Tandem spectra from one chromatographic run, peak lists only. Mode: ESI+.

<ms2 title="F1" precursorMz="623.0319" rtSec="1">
<masses>289.944 331.955 351.956 393.968 413.977 415.971 455.987 457.985 475.991 477.990 540.006 541.008 558.017 623.033</masses>
<heights>568 1350 812 2222 1502 1353 2042 716 2354 3895 10000 1201 3543 9225</heights>
</ms2>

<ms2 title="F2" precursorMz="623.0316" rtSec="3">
<masses>289.941 290.926 331.954 351.959 393.972 413.977 415.968 455.987 475.995 477.989 540.006 541.007 558.016 623.032</masses>
<heights>697 651 1521 883 2338 1408 1226 2191 2652 3954 10000 1150 3708 9550</heights>
</ms2>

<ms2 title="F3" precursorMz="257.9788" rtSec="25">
<masses>156.102 158.934 162.996 168.985 176.937 178.971 189.005 194.950 206.939 206.968 218.993 234.951 250.935 256.263</masses>
<heights>731 2466 724 803 1553 1220 809 5068 1324 985 731 1109 1063 10000</heights>
</ms2>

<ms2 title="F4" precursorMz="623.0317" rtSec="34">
<masses>289.936 331.956 351.960 393.971 413.970 415.967 455.990 457.982 475.991 477.989 540.005 541.001 558.015 623.032</masses>
<heights>642 1188 1104 2306 1241 1358 2219 601 2026 4886 10000 925 3454 9813</heights>
</ms2>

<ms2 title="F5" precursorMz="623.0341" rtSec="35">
<masses>289.948 331.955 351.963 393.972 413.976 415.969 455.985 457.980 475.992 477.988 540.006 541.008 558.016 623.031</masses>
<heights>610 1286 955 3069 1231 1489 1756 701 2019 3413 10000 1126 2795 8489</heights>
</ms2>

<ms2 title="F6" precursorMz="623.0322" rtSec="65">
<masses>331.953 351.958 393.968 413.975 415.969 455.986 457.986 475.992 477.990 540.006 541.007 558.018 559.030 623.032</masses>
<heights>1393 990 2594 2027 1514 2203 817 2425 4522 10000 1127 4163 667 9701</heights>
</ms2>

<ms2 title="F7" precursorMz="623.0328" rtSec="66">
<masses>291.936 331.954 351.956 393.971 413.978 415.972 455.989 457.986 475.992 477.990 540.007 541.007 558.015 623.031</masses>
<heights>657 1196 657 2313 1970 1351 2373 628 2186 4412 10000 1281 3388 8245</heights>
</ms2>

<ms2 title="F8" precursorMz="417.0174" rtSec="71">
<masses>189.007 192.984 207.021 208.023 208.975 210.998 226.994 237.976 240.020 250.989 255.002 269.001 278.093 292.016</masses>
<heights>2878 990 7573 1011 1372 990 1039 1209 2136 5298 1025 10000 1110 1039</heights>
</ms2>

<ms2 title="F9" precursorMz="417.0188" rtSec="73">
<masses>171.000 188.966 189.007 206.974 207.018 208.020 208.980 211.001 241.016 250.990 251.993 269.004 270.009 292.022</masses>
<heights>1610 954 4832 1055 7349 792 1157 792 846 3484 886 10000 1759 873</heights>
</ms2>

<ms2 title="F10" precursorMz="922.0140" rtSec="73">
<masses>243.000 245.056 258.965 260.971 295.129 309.048 321.012 408.944 487.928 546.510 697.987 724.516 790.015 922.026</masses>
<heights>590 557 824 590 598 687 630 606 541 549 614 598 541 10000</heights>
</ms2>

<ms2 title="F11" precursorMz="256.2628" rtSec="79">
<masses>102.991 119.016 149.023 174.094 176.937 194.948 256.265</masses>
<heights>527 475 592 627 486 1125 10000</heights>
</ms2>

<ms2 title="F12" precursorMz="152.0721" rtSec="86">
<masses>103.000 103.025 104.023 111.050 116.943 119.016 120.021 120.047 121.028 127.030 135.047 136.053 138.033 152.069</masses>
<heights>909 897 525 769 443 10000 3916 565 525 559 2844 851 618 2156</heights>
</ms2>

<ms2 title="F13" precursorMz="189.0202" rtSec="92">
<masses>116.051 118.949 138.985 144.045 162.018 162.057 163.051</masses>
<heights>2266 437 430 1456 975 10000 734</heights>
</ms2>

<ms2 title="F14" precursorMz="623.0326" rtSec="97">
<masses>289.939 331.955 351.960 353.957 393.970 413.976 415.972 455.988 475.997 477.989 540.005 541.008 558.014 623.033</masses>
<heights>780 1280 990 618 1919 1545 1755 2017 2889 4017 10000 1359 3469 8917</heights>
</ms2>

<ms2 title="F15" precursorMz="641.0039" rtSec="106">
<masses>489.345 539.925 582.032 601.901 602.021 602.988 603.033 622.043 641.006</masses>
<heights>643 723 739 562 10000 980 2273 1205 1100</heights>
</ms2>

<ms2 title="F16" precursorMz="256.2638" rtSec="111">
<masses>102.995 155.010 194.953 197.141 201.030 224.062 237.090 256.262</masses>
<heights>644 753 1420 497 490 497 651 10000</heights>
</ms2>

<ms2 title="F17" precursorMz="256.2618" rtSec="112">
<masses>119.082 133.110 140.918 148.950 149.022 222.011 236.104 256.261</masses>
<heights>492 536 514 593 485 536 499 10000</heights>
</ms2>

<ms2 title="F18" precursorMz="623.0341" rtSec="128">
<masses>289.939 331.951 351.957 393.967 413.976 415.972 455.987 457.982 475.990 477.990 540.006 541.010 558.018 623.034</masses>
<heights>781 1193 1045 2590 1750 1428 2171 804 2282 4208 10000 1373 3269 8999</heights>
</ms2>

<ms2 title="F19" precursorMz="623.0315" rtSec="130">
<masses>289.945 331.952 351.957 393.972 413.976 415.972 455.988 457.985 475.992 477.989 540.004 541.010 558.016 623.032</masses>
<heights>925 1110 931 2323 1349 1621 1964 710 2207 3944 10000 1259 3324 8739</heights>
</ms2>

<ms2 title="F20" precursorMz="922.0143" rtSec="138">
<masses>178.080 349.050 756.130 922.014</masses>
<heights>548 604 548 10000</heights>
</ms2>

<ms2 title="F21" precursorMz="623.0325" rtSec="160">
<masses>289.943 331.955 351.959 393.971 413.977 415.972 455.987 457.984 475.993 477.988 540.006 541.009 558.018 623.033</masses>
<heights>789 1187 1255 2233 1792 1564 2013 750 2573 4406 10000 1274 3620 9458</heights>
</ms2>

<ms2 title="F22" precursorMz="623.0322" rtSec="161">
<masses>125.996 289.946 331.953 351.957 393.970 413.977 415.970 455.989 475.993 477.989 540.006 541.007 558.017 623.032</masses>
<heights>641 800 1167 736 2230 1753 1384 1957 2345 4076 9601 1096 3817 10000</heights>
</ms2>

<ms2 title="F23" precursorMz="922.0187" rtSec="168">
<masses>203.121 311.016 327.028 350.987 383.218 413.114 542.142 561.165 561.254 622.020 922.016</masses>
<heights>1896 418 1200 443 418 443 418 474 671 960 10000</heights>
</ms2>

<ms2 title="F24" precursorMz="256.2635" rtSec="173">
<masses>102.094 138.056 239.082 256.264</masses>
<heights>470 638 476 10000</heights>
</ms2>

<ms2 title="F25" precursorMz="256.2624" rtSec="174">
<masses>105.076 120.051 121.055 147.050 164.994 170.978 235.018 250.060 256.265</masses>
<heights>497 560 466 441 497 422 428 485 10000</heights>
</ms2>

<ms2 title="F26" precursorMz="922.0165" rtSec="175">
<masses>255.207 256.047 290.028 359.062 387.077 426.091 461.249 622.017 643.985 789.991 906.157 922.012</masses>
<heights>527 551 574 566 590 653 1235 622 551 692 543 10000</heights>
</ms2>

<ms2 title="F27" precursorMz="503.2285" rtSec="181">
<masses>107.089 143.089 145.105 157.101 167.072 183.121 199.148 269.156 349.215 351.231 352.240 367.228 369.245 449.207</masses>
<heights>2593 3455 3474 2708 4478 2732 3110 2695 3979 10000 2798 3779 3577 3083</heights>
</ms2>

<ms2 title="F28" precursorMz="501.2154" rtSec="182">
<masses>157.105 183.119 185.133 197.138 209.134 243.138 257.155 297.183 323.203 349.215 351.229 367.225 369.240 385.236</masses>
<heights>2430 2791 2576 2563 3105 2462 2520 2900 2778 5996 10000 3689 2632 2399</heights>
</ms2>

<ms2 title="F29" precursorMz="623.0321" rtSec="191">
<masses>289.941 331.955 351.957 393.970 413.981 415.972 455.986 457.982 475.994 477.991 540.006 541.009 558.017 623.033</masses>
<heights>708 1322 787 2386 1208 1574 2403 869 2104 3972 10000 1276 3233 9911</heights>
</ms2>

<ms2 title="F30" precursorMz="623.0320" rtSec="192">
<masses>289.944 331.952 351.960 393.970 413.978 415.972 455.988 457.986 475.993 477.988 540.005 541.007 558.017 623.033</masses>
<heights>757 1376 948 2489 1840 1551 1950 778 2661 3996 10000 1181 3185 8607</heights>
</ms2>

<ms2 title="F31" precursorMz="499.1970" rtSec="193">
<masses>131.091 151.042 157.098 173.137 201.170 211.146 213.168 219.118 337.217 347.205 365.211 366.216 383.215 419.240</masses>
<heights>2356 5303 2281 1886 1879 2356 3904 2314 1870 2727 4407 2554 2776 10000</heights>
</ms2>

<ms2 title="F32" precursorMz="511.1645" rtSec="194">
<masses>105.074 147.123 241.022 253.082 303.176 377.179 395.190 413.176 414.189 431.107 431.205 432.204 433.202 433.239</masses>
<heights>868 659 969 825 782 1216 862 2271 1093 707 10000 3005 1055 793</heights>
</ms2>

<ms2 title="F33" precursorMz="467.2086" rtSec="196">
<masses>105.073 143.091 183.115 197.134 213.161 241.121 243.136 257.150 263.179 291.202 323.203 351.229 352.231 369.245</masses>
<heights>2213 2489 3879 3521 2450 2815 2318 3984 2456 2937 2593 10000 2820 2986</heights>
</ms2>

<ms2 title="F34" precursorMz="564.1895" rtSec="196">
<masses>136.920 190.954 208.963 253.197 344.877 351.230 399.215 461.164 477.217 479.181 497.187 498.191 513.237 514.239</masses>
<heights>2235 10000 4524 2561 3154 5562 3403 2367 2483 7393 9976 3667 4067 2590</heights>
</ms2>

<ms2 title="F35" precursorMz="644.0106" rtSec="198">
<masses>172.946 190.954 208.965 213.969 425.197 461.163 479.174 480.193 497.185 498.189 523.164 541.179 551.212 559.192</masses>
<heights>1658 6582 2903 4700 1663 2172 5640 1812 10000 3005 2183 4602 1899 6211</heights>
</ms2>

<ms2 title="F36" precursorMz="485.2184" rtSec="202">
<masses>183.118 185.134 197.132 199.149 211.148 213.164 229.158 253.158 291.209 309.219 327.229 333.220 351.229 369.239</masses>
<heights>4678 9263 5581 4731 5278 3506 5000 3545 4463 4890 3992 5142 10000 6509</heights>
</ms2>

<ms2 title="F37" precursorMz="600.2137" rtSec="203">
<masses>190.955 407.190 425.197 426.207 443.211 444.212 461.171 461.224 479.173 505.153 523.166 541.177 559.189 595.217</masses>
<heights>2693 5923 10000 3267 6646 2649 2448 2284 2310 5146 6870 7012 2266 3040</heights>
</ms2>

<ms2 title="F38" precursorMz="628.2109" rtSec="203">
<masses>407.193 425.197 426.200 443.209 444.220 461.167 461.218 479.181 505.159 523.170 541.178 559.195 577.203 595.208</masses>
<heights>4526 10000 3320 5820 2715 3000 3127 3469 4175 5796 8530 2793 3054 3003</heights>
</ms2>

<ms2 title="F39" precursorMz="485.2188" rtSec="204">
<masses>157.103 171.119 183.117 185.132 197.131 199.148 211.150 229.158 291.207 309.218 327.231 333.220 351.231 369.240</masses>
<heights>4126 3970 6289 9761 5605 5322 8071 4663 4490 4531 4312 5146 10000 5986</heights>
</ms2>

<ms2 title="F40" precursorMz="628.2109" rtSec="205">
<masses>190.955 407.189 425.202 426.212 443.210 445.208 461.215 479.181 505.162 523.142 523.173 541.176 559.193 577.196</masses>
<heights>2003 4282 8184 3660 10000 2230 2693 4143 3806 2727 5552 6030 2527 2369</heights>
</ms2>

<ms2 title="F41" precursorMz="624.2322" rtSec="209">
<masses>477.989 540.004 558.016 622.029</masses>
<heights>729 1531 608 10000</heights>
</ms2>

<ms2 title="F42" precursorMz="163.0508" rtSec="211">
<masses>105.073 120.047 121.029 138.056 145.044</masses>
<heights>512 1296 1354 10000 967</heights>
</ms2>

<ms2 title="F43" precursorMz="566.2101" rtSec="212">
<masses>190.954 409.201 410.208 411.211 427.211 428.215 429.227 445.227 446.227 447.242 463.234 464.222 525.186 543.197</masses>
<heights>969 2593 908 1082 4424 1910 1488 10000 2717 1017 4167 1217 2286 2426</heights>
</ms2>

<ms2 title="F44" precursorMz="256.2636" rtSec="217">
<masses>145.104 148.042 158.930 176.938 182.070 190.946 194.015 194.950 195.944 202.079 204.999 222.942 250.954 256.260</masses>
<heights>612 777 1995 1448 645 665 599 3330 704 606 751 1587 836 10000</heights>
</ms2>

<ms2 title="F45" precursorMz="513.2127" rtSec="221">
<masses>145.101 157.108 169.105 193.099 195.115 209.138 287.172 305.188 337.217 347.204 361.212 379.225 380.221 397.229</masses>
<heights>2788 1646 1880 1793 3164 1692 2991 2783 1799 2094 2455 10000 3044 3691</heights>
</ms2>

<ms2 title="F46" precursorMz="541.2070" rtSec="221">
<masses>143.088 171.120 187.149 201.164 213.167 255.137 267.141 347.200 348.205 365.211 366.213 383.224 461.246 462.238</masses>
<heights>1389 1707 2362 1417 2012 1378 1334 10000 2107 9492 2878 1423 8955 2524</heights>
</ms2>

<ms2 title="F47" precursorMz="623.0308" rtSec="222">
<masses>331.955 351.959 373.969 393.969 413.974 415.972 455.988 457.984 475.994 477.989 540.005 541.008 558.018 623.031</masses>
<heights>1151 865 655 2740 1676 1367 2183 659 2283 4190 10000 1143 3030 8767</heights>
</ms2>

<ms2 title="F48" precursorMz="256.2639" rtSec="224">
<masses>109.100 133.069 137.030 143.081 145.108 160.100 180.011 200.094 208.011 210.000 226.023 228.026 241.051 256.265</masses>
<heights>518 747 1124 498 727 471 505 464 1144 848 457 464 518 10000</heights>
</ms2>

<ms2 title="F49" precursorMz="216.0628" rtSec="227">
<masses>143.059 145.080 172.083 173.091 189.067 197.125</masses>
<heights>509 807 1376 606 10000 606</heights>
</ms2>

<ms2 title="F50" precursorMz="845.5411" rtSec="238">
<masses>179.108 299.200 323.236 333.220 341.247 351.230 352.237 369.240 370.244 371.250 387.250 388.254 405.260 406.268</masses>
<heights>2371 521 535 850 550 4812 1134 10000 2756 472 7080 1771 1793 473</heights>
</ms2>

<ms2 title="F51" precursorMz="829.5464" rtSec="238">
<masses>179.107 299.200 341.240 351.231 352.234 353.246 369.240 370.243 371.258 387.254 388.259 389.260 405.263 406.268</masses>
<heights>2448 706 1086 4299 1040 1259 10000 2332 1199 5151 1512 714 1749 754</heights>
</ms2>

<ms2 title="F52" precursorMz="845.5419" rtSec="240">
<masses>179.105 257.151 333.222 351.134 351.233 352.227 369.239 370.245 371.241 385.250 387.254 388.259 405.260 406.251</masses>
<heights>3232 710 899 681 3914 1427 10000 2856 888 695 7920 2151 1519 666</heights>
</ms2>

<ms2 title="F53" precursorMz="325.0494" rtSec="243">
<masses>152.063 153.061 193.993 194.995 195.987 222.026 228.100 229.097 233.034 239.994 251.051 268.025 269.028 279.038</masses>
<heights>764 627 10000 562 682 1385 605 616 1047 1414 966 8901 1555 1200</heights>
</ms2>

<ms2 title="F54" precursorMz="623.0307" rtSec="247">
<masses>289.944 331.954 351.958 393.970 413.974 415.972 455.988 457.984 475.992 477.987 540.006 541.006 558.017 623.031</masses>
<heights>772 1272 790 2277 1374 1338 1984 708 2370 3639 10000 1058 3229 9133</heights>
</ms2>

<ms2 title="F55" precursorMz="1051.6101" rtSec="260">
<masses>367.296 385.309 386.312 399.323 403.319 404.323 417.335 421.330 439.340 479.281 480.285 483.276 497.292 498.294</masses>
<heights>2150 7163 1975 6836 6421 1934 4221 2319 2006 9863 2961 2277 10000 2812</heights>
</ms2>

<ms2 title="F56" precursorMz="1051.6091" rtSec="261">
<masses>367.298 385.309 399.325 400.328 403.319 404.324 417.334 421.330 439.341 479.282 480.284 483.276 497.290 498.296</masses>
<heights>2385 6782 6768 1904 6851 1995 4124 2537 2515 10000 3105 1968 9404 2737</heights>
</ms2>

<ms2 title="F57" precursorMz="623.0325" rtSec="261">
<masses>289.943 331.955 351.958 393.970 413.976 415.971 455.986 457.985 475.991 477.990 540.006 541.007 558.017 623.032</masses>
<heights>568 1062 813 2165 1460 1380 2100 716 2123 3803 10000 1227 3454 9643</heights>
</ms2>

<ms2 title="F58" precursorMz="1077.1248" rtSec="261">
<masses>399.326 417.334 457.328 475.337 479.283 480.287 497.292 498.295 515.302 533.314 550.337 555.293 556.299 1007.650</masses>
<heights>2930 2756 1979 2510 7378 2539 10000 3123 4399 5459 2125 6128 2448 2798</heights>
</ms2>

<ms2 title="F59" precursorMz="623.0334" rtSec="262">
<masses>289.944 331.953 351.961 393.971 413.976 415.972 455.987 457.981 475.995 477.990 540.007 541.008 558.017 623.032</masses>
<heights>977 1171 919 2385 1522 1598 1962 792 2117 4083 10000 1142 3348 8722</heights>
</ms2>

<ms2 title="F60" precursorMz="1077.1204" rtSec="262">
<masses>399.323 417.336 457.328 475.340 479.282 497.292 498.294 515.303 533.316 550.339 555.294 985.669 1007.652 1008.655</masses>
<heights>2905 2307 2932 2463 6240 10000 2820 4805 4827 2211 6030 2637 3003 2103</heights>
</ms2>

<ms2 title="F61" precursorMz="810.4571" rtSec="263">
<masses>399.323 400.330 417.336 439.319 457.330 458.334 475.338 476.346 479.281 480.286 497.294 498.294 555.295 556.300</masses>
<heights>6392 2412 3992 1968 6870 1847 10000 2585 8354 2291 6411 2593 5259 1610</heights>
</ms2>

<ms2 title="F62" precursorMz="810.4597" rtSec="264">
<masses>399.323 400.327 417.335 457.326 458.333 475.337 476.343 479.278 480.276 497.291 498.297 515.300 555.296 556.302</masses>
<heights>6289 2495 4358 6943 2375 10000 2988 8765 2202 6846 2174 2152 5542 1902</heights>
</ms2>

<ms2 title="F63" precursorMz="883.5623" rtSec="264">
<masses>315.235 363.301 381.314 382.317 399.325 400.328 417.337 418.336 461.267 479.283 480.281 481.283 497.290 498.292</masses>
<heights>927 619 3296 1052 10000 2659 3894 616 670 6987 2175 595 4429 1020</heights>
</ms2>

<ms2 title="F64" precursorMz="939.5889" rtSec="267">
<masses>363.300 381.313 382.318 399.324 400.327 417.336 418.339 461.271 479.280 480.283 481.280 497.293 498.295 515.306</masses>
<heights>558 3037 853 10000 2551 4348 1057 1042 8311 2247 844 4797 1484 475</heights>
</ms2>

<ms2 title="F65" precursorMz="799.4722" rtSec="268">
<masses>381.314 399.323 400.328 417.335 418.338 479.281 480.286 481.280 497.292 498.299 499.286 515.304 516.307 533.317</masses>
<heights>1923 7842 2371 5840 1710 9170 3167 710 10000 3267 773 1444 692 1208</heights>
</ms2>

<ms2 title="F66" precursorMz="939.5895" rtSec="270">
<masses>353.245 354.251 371.259 381.313 382.318 389.265 399.325 400.327 417.336 418.336 479.283 480.284 497.292 498.294</masses>
<heights>3521 922 2351 3193 1153 1622 10000 2815 3997 1124 8984 2334 5972 1661</heights>
</ms2>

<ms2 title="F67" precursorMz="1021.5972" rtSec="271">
<masses>355.294 381.317 399.323 400.330 417.335 418.329 435.259 453.266 479.281 480.284 481.282 497.292 498.297 515.299</masses>
<heights>1261 2593 7920 3030 5903 1215 2264 3318 10000 3328 1472 7812 3354 1791</heights>
</ms2>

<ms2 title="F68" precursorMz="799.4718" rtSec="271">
<masses>381.313 399.322 400.330 417.333 418.335 461.271 479.281 480.284 481.276 497.291 498.296 499.287 515.303 533.313</masses>
<heights>1897 8740 2625 5112 1626 849 9321 3350 952 10000 2583 1043 1680 1328</heights>
</ms2>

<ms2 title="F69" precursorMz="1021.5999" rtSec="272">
<masses>355.301 381.308 399.325 400.330 417.335 418.337 435.256 453.266 479.282 480.280 497.291 498.296 499.291 515.303</masses>
<heights>1033 2346 8037 2561 4707 1545 1830 2275 10000 2563 7964 2445 926 1192</heights>
</ms2>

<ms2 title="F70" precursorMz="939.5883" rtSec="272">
<masses>353.248 354.250 371.257 372.258 381.307 389.266 399.321 400.327 417.336 418.339 479.282 480.285 497.291 498.294</masses>
<heights>5337 1809 3936 1409 2893 3347 10000 4272 3430 1471 8652 2517 6016 1481</heights>
</ms2>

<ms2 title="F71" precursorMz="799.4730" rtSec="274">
<masses>381.316 399.324 400.329 417.334 418.338 461.274 479.282 480.283 481.278 497.292 498.294 499.289 515.300 533.316</masses>
<heights>2231 8848 2399 4800 1614 1182 8979 2520 746 10000 2969 803 1708 1054</heights>
</ms2>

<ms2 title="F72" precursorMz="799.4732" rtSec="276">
<masses>381.316 399.323 400.330 417.336 418.340 461.273 479.279 480.284 481.281 497.292 498.297 499.288 515.305 533.317</masses>
<heights>2379 9517 3337 5464 1532 1022 9858 3271 1185 10000 3328 844 1604 1306</heights>
</ms2>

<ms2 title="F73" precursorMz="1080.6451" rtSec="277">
<masses>381.313 399.323 413.339 417.335 457.325 475.338 479.280 480.285 493.295 497.291 498.294 511.307 515.302 555.297</masses>
<heights>1880 6797 2695 4089 2295 2673 9736 3083 2839 10000 3347 2900 2390 2869</heights>
</ms2>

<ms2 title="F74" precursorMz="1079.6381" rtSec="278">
<masses>381.314 399.325 413.340 417.335 457.328 475.338 479.282 480.286 493.297 497.292 498.297 511.306 515.300 555.296</masses>
<heights>1869 6621 3389 3936 2163 2637 9995 3362 3325 10000 3086 3044 2207 2805</heights>
</ms2>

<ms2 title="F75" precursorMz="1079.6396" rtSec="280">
<masses>381.315 399.324 400.326 413.341 417.335 479.281 480.287 493.297 497.291 498.295 511.308 515.302 533.313 555.295</masses>
<heights>1914 5894 1774 3325 3586 9131 2632 4006 10000 3049 3928 2324 1801 1771</heights>
</ms2>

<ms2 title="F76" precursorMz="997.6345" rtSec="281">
<masses>381.315 399.324 400.324 411.288 412.294 413.306 417.332 461.277 479.282 480.288 481.277 497.289 498.298 515.299</masses>
<heights>2462 8057 2336 1714 948 1305 3142 1061 10000 2201 1091 6245 1919 1094</heights>
</ms2>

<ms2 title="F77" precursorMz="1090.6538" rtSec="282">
<masses>395.329 413.339 414.343 429.334 431.350 475.288 493.297 494.299 504.311 509.292 511.308 512.310 522.324 529.319</masses>
<heights>2849 10000 2036 1598 4307 3396 9185 2170 2942 1412 9297 2256 2286 1654</heights>
</ms2>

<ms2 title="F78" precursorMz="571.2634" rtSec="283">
<masses>437.303 453.334 454.335 471.343 472.349 473.349 489.355 490.357 553.242 571.262</masses>
<heights>1103 3462 1105 10000 3838 557 8765 2991 450 3350</heights>
</ms2>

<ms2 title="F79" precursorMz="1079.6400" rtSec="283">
<masses>381.313 399.324 400.328 413.339 417.334 431.350 479.281 480.285 493.297 497.292 498.296 509.292 511.307 515.302</masses>
<heights>1805 6592 1959 4302 3765 1937 9766 2930 4543 10000 3010 2041 4341 2284</heights>
</ms2>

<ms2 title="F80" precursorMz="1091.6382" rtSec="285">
<masses>393.313 411.324 412.328 413.339 429.335 430.339 431.349 491.281 492.284 493.294 509.292 510.294 511.304 527.303</masses>
<heights>1862 7192 2325 5210 7139 2383 4365 7539 2563 4385 10000 3115 4744 1874</heights>
</ms2>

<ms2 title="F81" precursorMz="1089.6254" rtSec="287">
<masses>393.314 411.324 412.327 429.335 473.271 474.274 491.281 492.284 493.288 509.292 510.296 511.300 527.302 545.313</masses>
<heights>3147 7539 2441 3445 3799 1185 10000 3245 1201 8857 2435 1243 2054 1567</heights>
</ms2>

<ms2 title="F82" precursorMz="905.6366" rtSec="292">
<masses>143.072 253.194 381.275 399.288 400.291 417.299 418.303</masses>
<heights>532 454 920 10000 2710 5176 1583</heights>
</ms2>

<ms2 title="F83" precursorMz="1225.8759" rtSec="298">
<masses>355.261 356.264 373.272 374.277 391.280 799.571 817.584 818.587</masses>
<heights>4316 1096 10000 2559 869 641 1980 1057</heights>
</ms2>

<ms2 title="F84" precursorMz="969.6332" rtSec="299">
<masses>351.303 369.313 370.316 387.323 411.287 412.291 413.303 414.307 429.298 431.313 432.317 449.271 467.281 468.283</masses>
<heights>4094 5103 1442 2698 4534 1295 10000 2976 3833 9424 2705 4092 4622 1373</heights>
</ms2>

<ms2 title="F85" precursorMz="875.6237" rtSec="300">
<masses>255.210 355.261 356.265 373.272 374.275 395.293 411.287 412.290 413.303 414.306 415.312 429.299 431.313 432.317</masses>
<heights>426 4460 1199 2876 781 587 1412 475 10000 2991 453 1011 6533 1885</heights>
</ms2>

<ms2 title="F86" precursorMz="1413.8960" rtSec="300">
<masses>369.313 370.318 373.276 387.326 413.305 431.314 432.317 449.270 467.280 468.282 484.366 831.635 925.646 933.664</masses>
<heights>4824 1482 2460 4316 2710 7681 2190 2239 10000 2676 2700 1320 2321 1692</heights>
</ms2>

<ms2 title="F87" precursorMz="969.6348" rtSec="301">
<masses>351.303 352.305 369.313 370.317 387.323 411.288 413.303 414.306 431.313 432.317 449.270 450.273 467.281 468.284</masses>
<heights>2551 850 3899 1144 2010 923 10000 2991 9199 2715 2969 853 3359 986</heights>
</ms2>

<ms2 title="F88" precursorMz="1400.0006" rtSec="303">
<masses>411.287 413.303 414.307 429.297 431.313 432.317 449.324 915.656 916.661 931.652 932.656 933.667 934.670 935.674</masses>
<heights>1249 3025 958 1416 10000 2979 1316 863 509 1593 1077 3362 1891 594</heights>
</ms2>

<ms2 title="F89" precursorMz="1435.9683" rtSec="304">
<masses>369.314 387.324 413.303 429.299 431.314 432.318 449.325 467.282 468.287 871.669 889.679 890.681 969.635 970.639</masses>
<heights>1731 1757 2935 1525 10000 3147 1552 4163 1300 1714 4270 2405 2791 1755</heights>
</ms2>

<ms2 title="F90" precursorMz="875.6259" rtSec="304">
<masses>353.248 355.262 356.265 371.259 373.273 374.275 389.269 393.280 395.294 411.289 413.303 414.307 431.314 432.318</masses>
<heights>688 3525 837 550 2277 677 651 743 574 1234 10000 2827 5640 1940</heights>
</ms2>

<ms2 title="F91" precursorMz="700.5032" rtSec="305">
<masses>253.194 255.212 395.291 411.282 413.303 414.308 415.313 429.292 431.315 432.320</masses>
<heights>404 446 682 669 10000 2808 586 403 6885 2245</heights>
</ms2>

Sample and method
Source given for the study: animalia
Mass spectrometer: maXis
Preparation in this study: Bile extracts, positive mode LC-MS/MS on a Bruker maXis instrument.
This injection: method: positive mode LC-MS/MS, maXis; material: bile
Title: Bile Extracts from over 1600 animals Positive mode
